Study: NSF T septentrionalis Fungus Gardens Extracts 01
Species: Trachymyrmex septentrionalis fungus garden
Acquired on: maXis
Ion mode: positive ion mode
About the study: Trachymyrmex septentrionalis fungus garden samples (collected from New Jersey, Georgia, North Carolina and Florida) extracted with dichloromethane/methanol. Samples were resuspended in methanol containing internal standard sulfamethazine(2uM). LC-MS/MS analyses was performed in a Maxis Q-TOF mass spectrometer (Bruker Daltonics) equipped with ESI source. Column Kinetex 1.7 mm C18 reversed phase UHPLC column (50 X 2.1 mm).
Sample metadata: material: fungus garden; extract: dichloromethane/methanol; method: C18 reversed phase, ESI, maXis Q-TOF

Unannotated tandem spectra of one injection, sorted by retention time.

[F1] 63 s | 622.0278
622.0286/1000, 602.8463/96, 540.5331/93, 540.0034/480, 516.9418/114, 484.8947/90, 480.8734/126, 477.9825/105, 466.5216/134, 424.9243/106, 422.4720/131, 393.9595/93, 390.9274/113, 384.0584/118, 362.9739/114, 354.0517/173, 312.9446/91, 293.1693/160

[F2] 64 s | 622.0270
622.0270/1000, 614.0607/114, 558.0057/111, 543.8936/82, 540.0418/91, 539.9960/80, 496.8340/82, 477.9923/97, 468.9857/103, 443.8992/127, 426.9019/71, 417.9176/71, 416.9623/80, 338.9471/101, 318.9638/82, 288.9525/91, 286.9349/76, 215.0572/105

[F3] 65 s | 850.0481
809.0164/135, 807.9973/1000, 734.2933/84, 696.7252/103, 683.1613/72, 655.1039/132, 634.0107/100, 617.7839/72, 616.4679/118, 549.8752/77, 517.4366/111, 462.1415/70, 433.9592/114, 427.9807/92, 403.4263/80, 396.1764/111, 369.9476/74, 175.0337/114

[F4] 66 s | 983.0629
977.0397/131, 924.0129/101, 923.0217/222, 922.0076/1000, 902.2076/110, 803.8508/132, 774.7598/112, 773.8053/112, 732.9631/98, 699.9771/100, 689.4426/148, 682.5162/103, 655.8300/87, 650.7486/140, 550.8403/96, 348.0824/156, 295.0211/137, 212.9621/128

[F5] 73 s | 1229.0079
1229.0044/1000, 1099.1501/128, 1064.9833/79, 1050.0363/109, 1030.7860/99, 1014.3222/129, 978.7316/80, 975.8708/112, 944.7504/94, 944.0228/102, 927.8442/98, 849.6403/104, 836.9542/85, 836.4701/121, 763.9839/85, 404.1740/112, 365.1115/82, 312.1469/98

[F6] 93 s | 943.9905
801.0513/500, 763.5992/482, 712.8729/473, 704.0262/464, 698.7346/527, 695.9950/473, 662.9861/473, 635.8751/736, 616.7891/691, 613.8687/482, 528.8740/491, 503.9427/1000, 500.8436/545, 446.9866/682, 343.1745/454, 336.8688/445, 261.0780/809, 237.1085/527

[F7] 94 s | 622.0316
622.0281/1000, 571.1792/85, 540.0617/89, 539.9986/159, 529.8147/94, 525.8577/100, 506.8811/93, 477.9972/132, 438.0038/106, 434.9736/87, 425.0254/123, 415.9796/104, 413.9739/84, 359.2282/101, 349.9941/110, 311.0304/109, 270.9879/82, 245.9360/116

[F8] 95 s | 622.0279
622.0287/1000, 604.9708/81, 589.9387/77, 559.7819/91, 559.0267/106, 558.0150/157, 556.8797/78, 477.9865/129, 476.9913/91, 462.8824/123, 415.0823/130, 411.9936/80, 406.8388/120, 405.9320/91, 387.0582/100, 353.9429/139, 352.9316/112, 303.0709/74

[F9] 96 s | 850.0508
841.0239/69, 809.7407/62, 809.0077/130, 808.0058/1000, 721.8287/81, 712.7767/72, 698.4784/131, 689.0281/76, 687.3160/73, 635.7864/80, 578.4906/63, 548.0720/93, 547.1858/76, 480.8365/69, 476.8923/65, 469.3233/84, 395.1489/78, 327.3936/100

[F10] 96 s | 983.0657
970.5281/66, 943.9863/56, 923.0260/309, 922.9799/137, 922.0070/1000, 854.8796/72, 818.6242/48, 815.0689/78, 801.0057/54, 753.3802/80, 732.8802/70, 562.8890/110, 561.0588/88, 383.2232/83, 353.2756/115

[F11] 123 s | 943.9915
943.9853/1000, 769.9674/60, 765.8410/56, 732.7786/81, 722.9772/35, 680.1555/53, 631.8963/59, 624.8748/98, 584.6019/100, 485.0785/37, 474.1027/62, 380.4334/81, 283.1512/79

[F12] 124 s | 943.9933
943.9908/1000, 931.5190/50, 823.1035/96, 816.4688/82, 789.6805/64, 788.9658/147, 778.7882/87, 762.9754/57, 753.8831/103, 731.8085/135, 704.9963/128, 681.3488/83, 675.0678/130, 522.7083/108, 351.0991/123, 341.2163/115, 265.1028/190

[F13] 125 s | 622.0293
622.0258/1000, 592.0007/129, 540.0052/101, 511.2287/180, 479.2974/97, 475.9937/129, 474.9225/97, 449.9539/146, 418.9514/96, 416.9730/170, 395.8713/124, 371.9734/148, 339.0953/116, 329.9593/133, 289.7142/126, 287.9389/126, 286.8987/178, 212.9214/118

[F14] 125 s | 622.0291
622.0318/1000, 591.9678/51, 541.0391/65, 541.0085/49, 540.0156/118, 536.6428/48, 527.8585/80, 526.8361/79, 497.9785/72, 478.1080/73, 476.9918/66, 468.7448/59, 455.9998/112, 441.0131/70, 420.9225/57, 391.0088/74, 336.9286/76, 329.1790/101

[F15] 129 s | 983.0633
923.0197/123, 922.0081/1000, 894.6874/120, 882.9493/101, 847.0222/76, 798.1294/78, 794.7452/73, 761.8795/85, 731.8905/84, 729.7830/94, 667.2567/110, 664.9967/90, 643.8060/76, 634.9899/97, 623.0970/119, 352.1842/106, 324.0801/93, 305.1284/80

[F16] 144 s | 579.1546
496.2636/80, 491.0042/84, 486.1352/94, 462.1170/137, 433.9550/134, 419.0744/163, 392.4557/170, 370.0249/81, 346.0460/124, 341.0886/110, 302.0851/127, 301.0719/1000, 299.1505/93, 279.1625/190, 274.9961/87, 263.1327/133, 251.0526/114, 242.9622/113

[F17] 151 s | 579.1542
561.2886/115, 559.8665/97, 485.0366/143, 455.0571/179, 444.0974/103, 438.9770/170, 414.9195/106, 391.0438/134, 360.8506/104, 350.1325/95, 343.1329/100, 339.2166/138, 337.1225/143, 327.9940/93, 320.0600/111, 301.0723/1000, 239.0361/104, 200.9788/156

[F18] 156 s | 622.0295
622.0255/1000, 586.0970/81, 558.0208/81, 504.8986/103, 468.0900/78, 462.0455/109, 460.9918/81, 455.9674/80, 434.1633/82, 395.0447/87, 371.9687/126, 362.9661/110, 352.0034/90, 343.2171/152, 341.1502/132, 337.1486/116, 336.8579/115, 268.9634/83

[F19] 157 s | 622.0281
622.0292/1000, 558.0063/108, 549.2050/127, 540.0074/183, 467.1608/115, 449.0235/124, 446.0118/108, 412.0154/151, 360.1747/125, 360.1127/127, 357.0181/115, 341.2094/105, 341.1611/101, 301.0707/179, 279.0865/105, 267.9457/127, 261.1046/122, 181.0496/155

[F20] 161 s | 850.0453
813.0770/96, 808.9959/135, 807.9987/1000, 787.0474/97, 755.1039/91, 727.0314/104, 712.3109/125, 695.1317/99, 635.5644/116, 627.4518/104, 594.9818/116, 556.7136/96, 552.2092/127, 529.0060/127, 524.8414/127, 441.9792/124, 337.0905/141, 195.0987/105

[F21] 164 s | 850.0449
814.3546/59, 808.9993/129, 807.9984/1000, 717.9978/62, 716.0917/55, 677.1638/75, 671.2686/65, 665.9801/61, 636.7261/58, 615.7345/105, 563.0863/62, 558.9135/65, 550.4987/85, 512.9821/71, 404.8656/60, 293.0559/73, 278.1180/63, 225.1046/83

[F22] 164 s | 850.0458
808.0027/1000, 719.1368/73, 662.8786/73, 603.8507/89, 599.0813/96, 581.0189/98, 580.4648/106, 572.9102/114, 564.1713/94, 558.8364/73, 550.3002/81, 546.2527/102, 510.9706/92, 510.0615/94, 505.1016/100, 473.3263/83, 301.0700/82, 183.1019/95

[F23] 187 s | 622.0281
622.0314/1000, 540.0066/231, 521.0623/115, 495.9543/107, 459.0512/126, 439.0825/158, 432.0603/150, 413.0333/151, 406.0988/102, 381.1659/111, 355.0037/98, 350.0316/114, 323.1406/158, 308.1564/98, 293.1819/101, 283.1072/144, 281.0249/128, 258.1209/112

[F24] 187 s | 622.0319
622.0289/1000, 558.0118/86, 540.0054/296, 520.7813/86, 509.1926/108, 483.2021/96, 467.1435/108, 456.4460/125, 455.0229/117, 435.0715/110, 413.4545/124, 388.1200/89, 370.0914/87, 348.0832/106, 341.1871/107, 263.1301/85, 223.0974/85, 205.0799/95

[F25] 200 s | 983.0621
947.5855/152, 945.1064/179, 923.0096/393, 922.0121/1000, 884.6895/128, 842.1401/130, 784.7819/158, 783.2068/132, 749.9302/136, 699.7989/158, 672.0840/191, 541.1245/125, 536.1931/171, 515.0245/193, 449.0533/167, 439.2368/163, 411.1790/125, 205.0815/161

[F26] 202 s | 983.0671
923.0110/290, 922.0158/1000, 921.9357/99, 878.4515/89, 833.6425/87, 792.0967/109, 773.2855/87, 717.9005/98, 706.9979/81, 687.6211/92, 643.1565/110, 568.0701/83, 545.2216/118, 525.7482/168, 491.8798/83, 470.1975/82, 429.0237/120, 313.0539/91

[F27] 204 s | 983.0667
980.0301/150, 923.0070/209, 922.1833/147, 922.0088/1000, 859.1846/135, 751.0116/160, 719.0671/154, 701.0270/135, 685.6089/197, 678.2012/145, 664.6421/137, 596.5574/195, 595.2176/135, 587.1882/162, 447.0773/137, 418.2800/135, 361.1729/150, 233.1345/160

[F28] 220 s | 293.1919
275.1244/320, 269.9839/355, 259.9756/335, 255.1717/330, 248.8997/265, 248.1106/665, 245.0897/585, 244.0841/280, 237.2089/275, 231.0557/295, 230.1056/720, 220.9195/330, 217.1211/365, 216.1289/380, 212.1003/1000, 202.1216/480, 184.1158/430, 179.0245/475

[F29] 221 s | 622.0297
622.0292/1000, 583.9941/130, 519.2446/103, 519.0859/86, 490.3316/106, 477.9872/80, 437.6859/104, 436.9022/147, 409.0383/84, 365.1477/88, 329.1129/78, 307.1938/110, 296.1725/81, 263.1017/116, 249.1451/80, 215.1066/115, 195.0961/98, 183.1045/86

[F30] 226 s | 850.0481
808.9981/377, 807.9988/1000, 763.3259/142, 647.3457/130, 645.0882/152, 638.1422/173, 607.6915/161, 597.1167/166, 540.0297/166, 509.0938/137, 504.2416/213, 489.1690/152, 465.4019/268, 381.1705/131, 356.0453/135, 229.0724/168, 222.1278/138, 217.0858/144

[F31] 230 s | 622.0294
622.0344/1000, 557.7841/148, 540.0046/144, 525.2805/119, 453.1262/143, 416.9707/160, 411.0942/124, 411.0503/94, 391.9954/108, 372.0739/118, 369.1231/109, 365.0664/99, 316.9424/119, 301.1121/129, 299.0144/183, 288.9691/136, 233.1205/115, 173.0092/112

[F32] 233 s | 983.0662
972.2764/107, 941.4290/136, 923.0021/176, 922.0159/1000, 855.0767/146, 852.0995/162, 794.2368/127, 790.1048/105, 747.6439/114, 708.6128/118, 661.2249/123, 610.6711/121, 493.0990/130, 487.0863/101, 297.1659/117, 243.0716/105, 242.1075/128, 181.9406/97

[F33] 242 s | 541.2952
541.2953/1000, 524.2009/114, 504.2581/111, 481.3049/124, 474.1494/168, 469.2260/130, 421.2543/114, 376.1994/147, 371.0184/192, 367.1477/111, 348.1137/125, 336.1838/109, 331.1792/111, 321.2260/116, 286.9806/168, 267.1374/109, 239.0886/132, 213.0874/111

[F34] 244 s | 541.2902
509.2578/829, 506.1825/766, 475.0614/901, 454.9427/730, 427.9979/856, 424.4807/640, 422.1827/748, 407.1168/802, 405.8039/721, 357.1574/757, 347.1887/640, 338.1601/658, 336.1165/1000, 328.0763/874, 267.1180/667, 241.2213/739, 203.0287/775, 192.9869/712

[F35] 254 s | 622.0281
622.0325/1000, 558.0396/186, 541.1585/143, 540.0087/132, 524.2631/127, 522.1452/135, 507.0571/155, 504.6547/179, 457.9988/163, 434.1839/160, 426.2361/134, 409.0641/117, 408.0514/116, 406.1483/150, 395.9676/140, 360.9787/169, 349.0436/117, 283.1853/171

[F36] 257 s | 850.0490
807.9981/1000, 807.3729/180, 769.4739/102, 696.2466/130, 675.9900/100, 649.9399/100, 647.7301/94, 641.6215/103, 632.2266/103, 598.0496/162, 597.5682/122, 592.1982/97, 575.1066/97, 538.2737/91, 504.0660/116, 465.2092/95, 457.1161/121, 241.1026/95

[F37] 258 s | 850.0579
808.9921/138, 808.0963/106, 808.0049/1000, 788.2896/127, 769.4418/116, 734.0641/117, 715.7861/110, 704.0859/112, 656.6611/183, 652.9048/137, 606.1276/131, 587.2568/102, 576.1017/149, 540.8873/116, 495.2647/109, 371.2088/138, 254.1182/123, 221.1527/174

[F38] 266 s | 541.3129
541.3089/1000, 539.3168/141, 525.2858/129, 472.2707/126, 462.1095/141, 408.7558/128, 392.1961/121, 382.2873/131, 381.3077/134, 378.1069/200, 365.0125/141, 326.2038/201, 295.1865/174, 287.2356/148, 283.1140/133, 256.2633/122, 219.0968/168, 219.0272/235

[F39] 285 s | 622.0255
622.0226/1000, 575.3026/75, 564.2382/87, 540.0089/138, 478.0250/74, 474.8819/70, 449.2506/78, 445.1367/84, 430.2304/68, 416.1235/74, 411.1895/69, 405.1951/78, 396.1560/102, 387.1359/101, 351.9602/106, 317.1677/84, 289.0928/89, 183.1279/102

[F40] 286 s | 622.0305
622.0263/1000, 584.8802/111, 558.0041/148, 540.0034/217, 528.2139/117, 527.2173/200, 526.2501/125, 498.3675/117, 478.0272/120, 442.2610/169, 442.1557/137, 407.1832/159, 378.2909/150, 357.0908/117, 311.9012/114, 285.0862/178, 239.1530/137, 209.0745/128

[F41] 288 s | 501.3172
501.3120/338, 499.2865/1000, 487.3002/92, 452.9324/124, 437.2929/96, 383.1523/99, 367.1569/92, 349.1687/91, 343.0104/173, 301.1323/124, 291.1784/110, 243.1324/169, 239.1469/133, 229.1312/99, 203.1458/117, 199.1098/92, 199.0789/115, 195.1021/97

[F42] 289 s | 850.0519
808.9971/93, 808.0029/1000, 668.2289/104, 667.3278/92, 614.7086/93, 596.1616/87, 595.6826/149, 593.0794/112, 583.4692/97, 539.3050/83, 511.3349/82, 473.6579/108, 457.9544/101, 451.1754/109, 407.2884/87, 402.1537/97, 349.2478/88, 244.0940/95

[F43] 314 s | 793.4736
793.4656/1000, 778.9847/102, 726.2206/121, 651.0099/101, 614.4076/315, 613.4051/644, 600.2426/126, 589.0863/124, 555.8174/101, 543.1876/111, 532.2330/138, 393.3485/124, 386.9807/120, 369.2134/92, 215.0813/124, 206.9708/92, 203.0520/119, 197.1335/106

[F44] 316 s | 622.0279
622.0311/1000, 607.3578/93, 601.1103/89, 563.3314/95, 557.2827/117, 543.2260/89, 491.8680/118, 457.3746/98, 430.9924/144, 430.0788/107, 377.0219/125, 347.1752/95, 334.0157/108, 281.1365/102, 237.0885/113, 227.9250/136, 191.0646/97, 184.0753/115

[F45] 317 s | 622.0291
622.0323/1000, 620.3462/185, 602.3420/130, 551.9809/108, 534.2057/104, 529.1654/104, 523.2551/106, 495.9818/101, 492.2914/121, 475.0900/106, 471.0885/150, 396.0044/100, 390.8442/131, 293.1387/130, 289.1829/101, 215.1853/98, 213.1292/114, 210.9918/147

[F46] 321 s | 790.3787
722.9801/66, 679.1592/65, 643.6130/65, 493.2762/69, 475.9752/63, 443.1290/83, 439.0287/84, 409.1605/1000, 396.1795/64, 388.1849/194, 387.1805/647, 377.0761/90, 313.1680/69, 311.0910/70, 309.1868/105, 267.1205/154, 249.1046/87, 195.1351/82

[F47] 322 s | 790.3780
727.0335/85, 658.8431/79, 600.1290/83, 592.1525/110, 584.3062/157, 572.8103/86, 544.2109/77, 491.2586/76, 486.9680/83, 453.2273/93, 409.1635/1000, 389.0999/88, 388.1974/92, 387.1754/200, 379.2203/96, 373.1706/80, 341.1398/100, 315.1028/77

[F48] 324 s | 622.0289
622.0263/1000, 579.1038/98, 577.0300/146, 567.2329/138, 552.9954/117, 543.9883/104, 540.0000/194, 525.3217/98, 521.1041/98, 509.1315/104, 507.0784/105, 485.0885/101, 448.9475/165, 441.8885/107, 409.1665/202, 399.2963/128, 397.1017/132, 243.1441/113

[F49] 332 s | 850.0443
822.6296/107, 808.9991/163, 807.9975/1000, 807.6116/126, 681.3685/115, 663.4240/106, 655.3818/111, 644.1522/111, 632.8357/133, 578.3044/129, 459.0452/111, 431.1148/107, 373.1530/146, 370.1706/141, 355.1733/140, 333.2154/113, 330.2074/118, 281.0422/125

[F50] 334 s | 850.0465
842.5598/177, 809.0020/569, 807.9931/1000, 751.9545/152, 740.9949/191, 725.0045/185, 722.1683/152, 693.9720/242, 687.9837/211, 582.7766/181, 565.0302/154, 561.9517/189, 523.2219/205, 451.2124/175, 426.7522/197, 425.1582/154, 323.0052/214, 322.0145/160

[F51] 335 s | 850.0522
815.5041/124, 808.0064/1000, 762.2618/129, 734.9727/143, 659.4507/137, 627.4842/123, 622.2184/165, 613.0966/199, 606.0056/136, 585.0792/151, 557.7491/131, 461.0463/127, 406.9258/149, 319.1966/140, 293.2095/123, 292.0496/145, 221.1373/131, 183.0590/154

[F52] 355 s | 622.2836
622.2874/1000, 588.3193/151, 562.2607/767, 503.2372/198, 489.2415/195, 482.2655/175, 477.9994/173, 420.1940/136, 414.2525/136, 405.1197/143, 375.0689/143, 340.0185/145, 322.9915/166, 317.9824/163, 303.1525/140, 293.1477/173, 274.9390/140, 241.1781/163

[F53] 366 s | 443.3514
443.3568/599, 425.3426/439, 315.2267/348, 295.2097/240, 287.2042/513, 285.1785/1000, 273.2579/203, 269.1906/511, 267.1729/206, 267.1482/176, 253.1912/187, 241.1931/235, 240.1855/209, 227.1474/267, 213.1266/236, 194.1228/179, 191.1108/235, 172.1196/176

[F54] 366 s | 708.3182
708.3135/1000, 704.4291/187, 671.0806/156, 652.2056/149, 649.3063/314, 648.2891/433, 647.2234/141, 609.5585/135, 595.7318/172, 523.9185/196, 522.3151/137, 497.9993/152, 486.9743/137, 432.7514/171, 338.1144/127, 337.1068/261, 282.9809/162, 245.1565/141

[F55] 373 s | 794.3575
794.3576/1000, 766.3787/108, 736.4135/151, 736.3307/98, 735.3381/149, 734.3489/474, 724.9503/96, 674.3055/138, 580.1902/91, 517.0778/120, 505.7164/96, 474.1631/101, 420.1180/101, 418.2860/101, 412.2458/137, 354.2390/103, 353.1601/112, 334.9167/125

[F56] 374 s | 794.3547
794.3488/1000, 792.6172/116, 760.2272/95, 750.3702/127, 737.3513/95, 735.3358/179, 734.3336/558, 705.0174/94, 675.3254/106, 675.2357/94, 674.3317/142, 519.2517/146, 499.2650/104, 353.2303/121, 313.1791/134, 292.2070/202, 211.1478/107, 174.8727/94

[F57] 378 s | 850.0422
825.1793/142, 809.0008/333, 808.0039/1000, 736.3451/183, 716.4865/158, 705.1862/172, 705.1434/148, 693.9937/170, 693.0524/164, 659.2486/179, 651.1680/152, 535.1663/142, 481.2097/201, 471.1862/166, 422.1009/146, 397.2405/175, 335.1814/168, 219.0145/214

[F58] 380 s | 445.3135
445.3113/1000, 443.3209/72, 425.2647/73, 379.3109/78, 375.1885/67, 357.1430/63, 332.2633/80, 330.9169/75, 325.1860/89, 313.7306/72, 298.1562/63, 293.8517/66, 293.1416/61, 279.9429/71, 274.1414/76, 269.1986/68, 190.0941/76, 183.1409/120

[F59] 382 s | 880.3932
880.4039/1000, 822.3945/166, 821.3871/197, 820.3750/426, 762.8627/139, 760.3408/217, 714.9713/183, 581.0191/178, 558.8185/139, 534.2327/161, 394.1888/143, 381.1684/136, 337.0945/141, 320.0103/165, 318.2300/192, 313.1698/141, 312.1904/134, 268.1653/160

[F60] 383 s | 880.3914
880.3922/1000, 822.3881/60, 821.3585/87, 820.3779/267, 761.3525/69, 760.3663/91, 719.3727/55, 702.7442/91, 700.3633/50, 700.3065/50, 659.9437/62, 648.9739/59, 562.7314/49, 553.5073/51, 494.0702/64, 342.2697/50, 275.0188/54, 267.1808/55

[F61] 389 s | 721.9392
720.4284/370, 697.4229/353, 688.2818/357, 665.4431/344, 636.3056/336, 524.0214/370, 520.1674/504, 467.0646/412, 463.0940/622, 376.7137/323, 367.2708/445, 348.2101/399, 343.1150/370, 305.9377/315, 228.2063/517, 227.2019/1000, 202.0997/386, 192.1184/416

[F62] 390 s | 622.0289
622.0269/1000, 620.1159/104, 602.3420/96, 585.1846/111, 545.2497/95, 540.0070/197, 479.0985/103, 477.3250/110, 421.3116/110, 416.0869/120, 343.1611/136, 333.9506/85, 312.9896/96, 305.1526/138, 299.1977/90, 264.1230/89, 227.9291/105, 190.0966/89

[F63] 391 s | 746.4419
746.4313/421, 731.1108/167, 727.5366/194, 692.9530/171, 653.3825/231, 640.5863/186, 634.8481/173, 544.5644/165, 525.0394/171, 485.3186/192, 437.2419/181, 387.2082/163, 323.1469/161, 305.1570/227, 284.9778/167, 227.1993/1000, 221.1401/165, 178.1157/169

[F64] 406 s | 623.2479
623.2454/1000, 605.2473/84, 579.2485/105, 564.2275/63, 563.2352/195, 551.2391/47, 529.3215/70, 527.1932/49, 522.5613/47, 496.3288/44, 491.2130/78, 401.1639/42, 382.2859/70, 351.1985/92, 345.1417/49, 243.1315/43, 230.1152/44, 228.1074/73

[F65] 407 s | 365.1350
365.1399/1000, 363.2152/67, 349.2616/67, 286.9371/129, 284.2914/107, 251.0791/115, 229.1188/144, 209.1076/125, 202.1006/110, 185.1285/147, 178.0467/147

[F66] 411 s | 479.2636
479.2613/1000, 463.3264/53, 459.3089/49, 441.9666/50, 441.0779/66, 421.2113/47, 415.2944/65, 403.7844/58, 400.1343/46, 352.1953/40, 351.1736/73, 327.1857/71, 286.2169/44, 276.2466/69, 270.1588/94, 256.1309/70, 255.0819/103, 211.0617/67

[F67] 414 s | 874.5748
829.9885/108, 815.4634/108, 787.3392/152, 750.3758/118, 591.7929/128, 579.1799/105, 532.7715/188, 485.0027/108, 454.3754/119, 440.7633/119, 431.2480/138, 402.9787/177, 356.9803/127, 343.2234/108, 247.1501/131, 241.1888/115, 228.2068/138, 227.2001/1000

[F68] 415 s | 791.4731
791.4794/1000, 770.4490/35, 730.3935/46, 659.9308/36, 648.0649/38, 587.4901/40, 587.1732/38, 583.0221/47, 532.9208/51, 525.0991/36, 502.1762/58, 449.1844/37, 333.3224/42, 270.0859/48, 245.0711/36, 228.2025/51, 179.0716/35, 168.8633/40

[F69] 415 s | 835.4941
835.5057/1000, 807.9855/87, 781.4993/97, 687.3406/91, 675.9077/96, 578.0369/90, 558.2928/86, 545.1083/79, 445.3045/80, 383.0009/99, 299.0507/111, 270.1948/102, 261.2271/105, 255.2354/84, 229.2073/82, 229.1181/91, 227.1935/159, 178.9091/79

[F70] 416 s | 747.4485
747.4490/1000, 613.0987/51, 604.3855/44, 599.1776/43, 577.3032/40, 575.4908/51, 561.3726/46, 506.2167/42, 479.1827/40, 474.0926/41, 455.3196/39, 431.2628/43, 412.3695/78, 392.1160/45, 288.1905/42, 255.1624/38, 208.0948/40, 203.1313/44

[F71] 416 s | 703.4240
703.4236/1000, 640.0330/43, 529.1487/69, 509.2528/56, 480.0427/47, 431.2884/61, 419.0124/60, 417.0667/47, 385.1940/46, 381.2951/74, 353.1672/69, 349.1015/57, 343.8528/95, 335.7078/59, 316.0710/42, 297.2308/50, 279.2464/49, 191.1062/58

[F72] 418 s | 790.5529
759.0933/70, 720.1193/140, 685.2541/70, 673.3600/76, 629.8303/74, 558.0075/74, 548.3081/87, 497.8258/85, 485.1589/71, 482.3486/70, 480.3871/87, 476.0511/92, 424.6848/74, 349.1499/90, 345.1606/89, 255.2288/102, 227.1983/1000, 174.0898/90

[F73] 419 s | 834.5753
828.8047/129, 732.4339/122, 633.2374/152, 625.4254/171, 615.0417/118, 593.0598/150, 559.1693/120, 507.9598/166, 397.2346/197, 391.2087/138, 333.2490/129, 301.1357/160, 271.1270/125, 267.1126/117, 259.2339/125, 228.2007/211, 227.1992/1000, 196.1076/162

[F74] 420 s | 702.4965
642.1697/48, 607.3264/61, 600.6827/43, 577.0447/45, 465.3484/40, 441.1328/43, 440.5246/56, 369.1812/43, 367.2252/43, 361.1009/39, 329.1964/48, 319.2686/40, 265.2066/42, 255.2342/49, 237.1190/45, 228.2057/118, 227.2009/1000, 225.1889/39
